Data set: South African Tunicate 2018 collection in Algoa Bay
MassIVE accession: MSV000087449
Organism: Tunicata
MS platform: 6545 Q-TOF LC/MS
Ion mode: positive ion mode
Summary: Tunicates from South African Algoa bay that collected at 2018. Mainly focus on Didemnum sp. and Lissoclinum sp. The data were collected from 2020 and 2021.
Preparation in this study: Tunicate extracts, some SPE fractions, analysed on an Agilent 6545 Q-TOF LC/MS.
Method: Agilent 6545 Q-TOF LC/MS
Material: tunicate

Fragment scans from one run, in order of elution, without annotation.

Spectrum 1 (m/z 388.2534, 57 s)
strong (>30%): 89.0592 184.0730
medium (5-30%): 64.0163 69.0718 71.0838 121.0256 134.0882 137.1337 140.0685 150.1104 152.0477 154.0833 158.9638 178.0832 201.1205 201.1653 240.0924 327.1988

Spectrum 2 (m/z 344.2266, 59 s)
strong (>30%): 69.0331 91.0647 97.0748 151.0833 166.0642 184.0691 200.9418 251.2366 255.2132 255.2278 290.9099 299.8504 325.9868
medium (5-30%): 133.0838 326.3068 344.2293

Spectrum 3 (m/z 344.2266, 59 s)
strong (>30%): 81.0433 85.1032 87.0705 160.0755 185.1315 228.1195
medium (5-30%): 86.0989 89.0626 211.7948 283.0910

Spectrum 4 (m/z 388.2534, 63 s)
strong (>30%): 89.0600 133.0841 184.0722
medium (5-30%): 86.0945 90.0620 95.0472 126.0321 151.1466 183.0886 207.1827 239.2371 250.1136 296.2967 300.8245 304.1673 362.6714 373.1927 388.2540

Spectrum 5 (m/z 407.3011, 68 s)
strong (>30%): 376.2578
medium (5-30%): 142.9377 184.0727 377.2618 378.2615

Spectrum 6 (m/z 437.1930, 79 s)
strong (>30%): 184.0742 437.1931
medium (5-30%): 86.0941 119.0819 121.0650 124.9965 133.0997 166.0596 168.9653 216.0627 256.8514 316.0008 364.2952 377.8088 380.0971 380.8488 400.0856

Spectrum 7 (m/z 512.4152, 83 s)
strong (>30%): 89.0584 111.1166 113.1315 184.0719 269.1914 283.1738 476.2924 497.3616
medium (5-30%): 135.0921 147.0812 151.1106 177.1114 208.0548 224.0951 318.3676 455.3037 491.1940 497.3087

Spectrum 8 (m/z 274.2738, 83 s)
strong (>30%): 274.2715
medium (5-30%): 109.0990 123.1154 185.9164 187.1451 212.0654 212.2361 213.2392 217.0416 256.2599 262.1528
weak (<5%): 130.1655 169.8782 185.9583 189.0913 214.9375

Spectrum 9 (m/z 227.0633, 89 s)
strong (>30%): 57.9877 96.0020 135.0110 152.0610
medium (5-30%): 65.0390 80.0484 105.0461 110.0147 140.0459 167.0728 185.0354

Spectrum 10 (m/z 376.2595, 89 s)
strong (>30%): 184.0731 376.2579
medium (5-30%): 83.0864 97.1007 114.0647 176.0896 218.1282 241.0959 250.1170 293.1819 294.1913 303.1906 314.2188 358.2451
weak (<5%): 217.1166 331.8456 349.3278 373.3229

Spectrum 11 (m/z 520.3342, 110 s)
strong (>30%): 133.0837 184.0720
medium (5-30%): 89.0579 104.1055 117.0935 171.0819 177.1101 229.1543 267.0602 282.1926 423.2230 503.3039
weak (<5%): 249.1190

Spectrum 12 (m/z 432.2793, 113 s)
strong (>30%): 86.0963 88.0405 89.0580 133.0872 177.1104 184.0738 185.0738 195.1220 415.2506 420.2353
medium (5-30%): 113.0423 135.0802 192.9654 221.1348 257.1003 314.3018 326.7966 333.2050

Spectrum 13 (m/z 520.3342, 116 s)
strong (>30%): 87.0991 89.0580 105.0679 111.0622 124.9979 131.0831 177.1277 184.0723 198.1275 198.8635 200.9977 249.1249
medium (5-30%): 60.0826 104.1087 127.0048 178.9693 199.1450 286.0461

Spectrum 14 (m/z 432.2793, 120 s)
strong (>30%): 58.9607 59.0717 94.0641 119.0823 184.0723 208.9325 212.0392 281.8981 305.2909
medium (5-30%): 86.0966 133.0838 248.8883 276.8298

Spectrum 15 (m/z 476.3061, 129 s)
strong (>30%): 89.0607 133.0865 184.0713 209.0792 265.1673 282.1446
medium (5-30%): 103.0370 177.1099 221.1408 390.1115 397.0842 399.3114 405.3524 414.8144 426.8518 432.7627 459.2779
weak (<5%): 362.3794

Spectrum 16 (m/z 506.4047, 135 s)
strong (>30%): 104.1058 184.0726 506.4048
medium (5-30%): 105.1084 239.1390
weak (<5%): 132.1011 151.0720

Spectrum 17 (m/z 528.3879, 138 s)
strong (>30%): 72.0899 86.0972 98.9859 125.0665 142.9376 152.1065 180.8872
medium (5-30%): 147.0796 254.8669

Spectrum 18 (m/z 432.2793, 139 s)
strong (>30%): 89.0596 133.0847 177.1105 184.0727 422.9242
medium (5-30%): 81.0683 111.0540 119.0840 134.0906 135.0773 165.1244 185.0780 221.1420 314.7983 355.2128 386.9829 389.7892

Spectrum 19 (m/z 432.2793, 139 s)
strong (>30%): 71.0477 79.0539 90.0627 104.1050 125.0002 184.0729
medium (5-30%): 389.1171
weak (<5%): 89.0803 388.2745

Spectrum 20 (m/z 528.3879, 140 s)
strong (>30%): 469.3128 470.3141
medium (5-30%): 133.0874 144.1014 195.0898 225.0950 370.3026 465.7883 471.3140 472.3194 528.3875
weak (<5%): 489.1421

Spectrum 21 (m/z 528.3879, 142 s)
strong (>30%): 469.3113
medium (5-30%): 144.0711 152.0476 175.0954 184.0724 425.2843 467.2318 470.3196 472.7633
weak (<5%): 177.1129 361.1765 388.7952 418.1696

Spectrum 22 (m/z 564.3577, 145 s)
strong (>30%): 89.0597 133.0852 177.1104 184.0721 309.0138 358.2101 428.0360 460.2771 549.3531
medium (5-30%): 90.0647 131.0678 179.1182 343.1919 413.1555 442.0995 492.3062 505.2321 562.3431

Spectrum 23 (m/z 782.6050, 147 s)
strong (>30%): 184.0734 782.6130
medium (5-30%): 168.0769 201.0322 250.1020 353.2120 527.3230 688.7336 717.0247 744.8740 745.2686

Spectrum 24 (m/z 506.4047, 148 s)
strong (>30%): 184.0723 506.4039
medium (5-30%): 57.0698 104.1054 132.1005 155.0972 264.9354
weak (<5%): 231.0152 254.1961 389.2748 399.1479 455.3073 475.3269 492.1544

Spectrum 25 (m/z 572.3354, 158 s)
strong (>30%): 131.0690 133.0852 142.0250 184.0729 249.1743
medium (5-30%): 64.0146 89.0598 140.9039 147.0791 177.1111 363.2467 528.3375 538.3933 541.3124 557.3150
weak (<5%): 572.3304

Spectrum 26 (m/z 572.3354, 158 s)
strong (>30%): 184.0727
medium (5-30%): 60.0818 85.1025 89.0587 104.1077 159.0517 185.0739 324.1512 337.8192 452.2130 455.3320
weak (<5%): 164.9778 436.7600 563.3250

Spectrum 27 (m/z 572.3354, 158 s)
strong (>30%): 86.0949 124.9998 142.9377
medium (5-30%): 57.0321 67.0555 71.0486 84.9595 95.0596 109.0716 119.0675 147.0803 166.0643 184.0733 212.0798 220.9191 289.0294 356.0109
weak (<5%): 133.9953

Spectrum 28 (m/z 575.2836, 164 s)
strong (>30%): 575.2825
medium (5-30%): 89.0564 90.9764 117.0877 184.0704 279.1788 353.2101 371.2271 371.8477 377.0919 476.7231 556.3037
weak (<5%): 137.0455 207.1240 309.1999 532.2664 557.2166 561.3211

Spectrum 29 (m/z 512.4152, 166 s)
strong (>30%): 57.0319 57.0694 86.0940 104.1056 116.0693 131.0835 184.0718 252.0788 258.0893 297.2372 415.0288
medium (5-30%): 82.0633 154.0810 207.0428 214.1178 243.0998 319.8175 388.0292

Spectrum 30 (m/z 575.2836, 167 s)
strong (>30%): 133.0853 135.1003 528.2512 575.2850
medium (5-30%): 87.0443 89.0608 184.0735 195.0207 235.1160 279.1407 288.1497 306.1701 353.2189 559.0680 570.3395

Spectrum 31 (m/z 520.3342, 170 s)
strong (>30%): 184.0729
medium (5-30%): 69.0352 71.0867 86.0948 89.0588 124.9974 177.1109 185.0784 468.2636
weak (<5%): 134.1042 194.0870 207.0584 367.7979

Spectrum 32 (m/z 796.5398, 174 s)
strong (>30%): 133.0850 184.0717 796.5387
medium (5-30%): 87.0424 89.0592 131.0678 147.0819 177.1078 233.1118 233.1908 255.1610 353.2232 511.3318 628.3060 722.1610 744.6801 779.5172 780.5206

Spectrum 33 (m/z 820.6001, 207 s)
strong (>30%): 133.0857 184.0727 635.3802 820.5981
medium (5-30%): 89.0579 134.0883 166.0957 177.1107 185.0784 352.2053 412.3502 415.2481 442.2757 496.2243 499.3652 600.8117 636.3851 741.1399

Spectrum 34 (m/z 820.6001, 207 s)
strong (>30%): 89.0590 133.0842 184.0744
medium (5-30%): 73.0658 86.0585 86.0941 87.0425 88.0458 90.0626 122.0589 177.1097 185.0763 219.1193 283.1741 296.1951 403.1487
weak (<5%): 783.0785

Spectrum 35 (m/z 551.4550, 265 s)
strong (>30%): 184.0733
medium (5-30%): 185.0760 551.4543

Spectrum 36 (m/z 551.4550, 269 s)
strong (>30%): 184.0729
medium (5-30%): 185.0767 551.4552
weak (<5%): 86.0963

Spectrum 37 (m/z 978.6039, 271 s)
strong (>30%): 978.6039
medium (5-30%): 960.5931
weak (<5%): 212.1135 462.1626 497.1961 587.1739 751.6907 844.5872 865.4683 919.5593 927.6185 933.8295 938.4975 961.5899

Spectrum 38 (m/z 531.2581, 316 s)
strong (>30%): 81.0685 97.1031 120.9624 126.1264 133.0871 142.9378 184.0730 411.3061 531.2581
medium (5-30%): 132.0725 193.1198 195.0601 251.2356 271.0554 374.9506 391.2454 394.2070 451.2893

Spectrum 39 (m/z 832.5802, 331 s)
strong (>30%): 184.0730
medium (5-30%): 86.0959 162.9546 185.0741 649.5150 773.4942
weak (<5%): 627.5325

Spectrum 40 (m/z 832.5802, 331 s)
strong (>30%): 86.0959 184.0732
medium (5-30%): 104.1052 124.9982 146.9824
weak (<5%): 71.0861 81.0700 186.0784

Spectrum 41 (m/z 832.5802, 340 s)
strong (>30%): 184.0733 832.5706
medium (5-30%): 86.0956 183.1165 577.2495 650.5112 679.5637 767.4037 773.4968 774.4934 775.4041 816.5187
weak (<5%): 775.4930

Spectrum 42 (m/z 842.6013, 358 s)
strong (>30%): 184.0735 842.5940
medium (5-30%): 133.0838 146.9818 540.3394 576.9987 592.2770 659.5425 738.8742 759.3757 783.5247 784.5329 785.4315 785.5024 785.7823 825.5550 827.5540 836.4913

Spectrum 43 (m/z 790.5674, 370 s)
strong (>30%): 184.0734
medium (5-30%): 790.5735
weak (<5%): 168.0785

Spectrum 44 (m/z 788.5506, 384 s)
strong (>30%): 184.0728 788.5472
medium (5-30%): 729.4768 731.4961 732.4991
weak (<5%): 146.9794 185.0737

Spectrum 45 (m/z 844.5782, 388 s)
strong (>30%): 184.0730 844.5849
medium (5-30%): 86.0950 97.1015 146.9809 175.1468 191.1051 492.1964 540.3403 785.5373 787.5150 816.5847 817.5429
weak (<5%): 187.0121 631.4203 706.9209 708.4520 785.5059

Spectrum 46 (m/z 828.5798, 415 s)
strong (>30%): 184.0724
medium (5-30%): 86.0958 185.0762 771.5229 811.5654 828.5839
weak (<5%): 770.5074 812.5356

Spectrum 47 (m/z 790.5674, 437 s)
strong (>30%): 184.0729 790.5659
medium (5-30%): 168.0781

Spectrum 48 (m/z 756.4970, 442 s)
strong (>30%): 184.0730
medium (5-30%): 185.0759 756.4945
weak (<5%): 86.0975

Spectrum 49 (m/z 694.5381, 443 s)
strong (>30%): 184.0732 694.5370
medium (5-30%): 185.0766

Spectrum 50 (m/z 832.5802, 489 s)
strong (>30%): 184.0728 832.5789
medium (5-30%): 86.0959 185.0752 649.5120 773.4979 774.5023
weak (<5%): 775.5004

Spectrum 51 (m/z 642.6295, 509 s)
strong (>30%): 642.6279
medium (5-30%): 89.0591 459.2780
weak (<5%): 133.0850 184.0723 204.1883 215.1808 334.2550 335.3428 371.2365 450.3968 483.3694 526.6213

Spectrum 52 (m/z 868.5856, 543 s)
strong (>30%): 184.0728
medium (5-30%): 86.0961 124.9990 185.0756
weak (<5%): 104.1067 146.9798

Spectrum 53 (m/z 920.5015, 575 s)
strong (>30%): 184.0724 920.5056
medium (5-30%): 185.0748 317.9861 854.5533
weak (<5%): 591.3083

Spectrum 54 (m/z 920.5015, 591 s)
strong (>30%): 184.0731 920.4994
medium (5-30%): 89.0408
weak (<5%): 836.5472

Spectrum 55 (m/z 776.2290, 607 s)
strong (>30%): 184.0723 186.0751 221.0845 223.0671 283.0505 298.0835 319.1922 355.0709 356.0701 364.2809 371.0990 372.0993 373.1030 429.0909 430.0866 445.1197 447.1179 503.1096

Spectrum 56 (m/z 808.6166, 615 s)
strong (>30%): 184.0737 808.6184
medium (5-30%): 86.0949 146.9832 221.1365
weak (<5%): 133.0880 185.0736

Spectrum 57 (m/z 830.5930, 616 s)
strong (>30%): 184.0729 830.5984
medium (5-30%): 86.0939 103.0384 146.9784 185.0739 221.0845 247.2037 279.1649 281.0484 355.0676 357.0674 489.0479 619.4132 771.5250 772.5317 773.5002 812.5961

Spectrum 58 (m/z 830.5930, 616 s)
strong (>30%): 184.0732
medium (5-30%): 57.0719 71.0866 85.1001 86.0960 146.9808 147.0635 148.0658 185.0747 281.0496 300.0995 324.9854 355.0692 647.5278 649.5307 664.4267 771.5270 802.5453

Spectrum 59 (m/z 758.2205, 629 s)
strong (>30%): 221.0840 281.0535 282.0489 355.0693 431.0877 503.1064
medium (5-30%): 147.0634 150.0657 184.0701 341.0219 342.0181 415.0381 416.0448 429.0864 430.0925 504.1014 505.1115 758.2191

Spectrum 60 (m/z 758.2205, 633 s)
strong (>30%): 281.0492 282.0523 503.1071
medium (5-30%): 147.0633 221.0840 283.0465 295.1035 306.2096 341.0177 355.0724 357.0681 369.1182 416.0362 429.0862 430.0913 431.0843 505.1087 758.2189
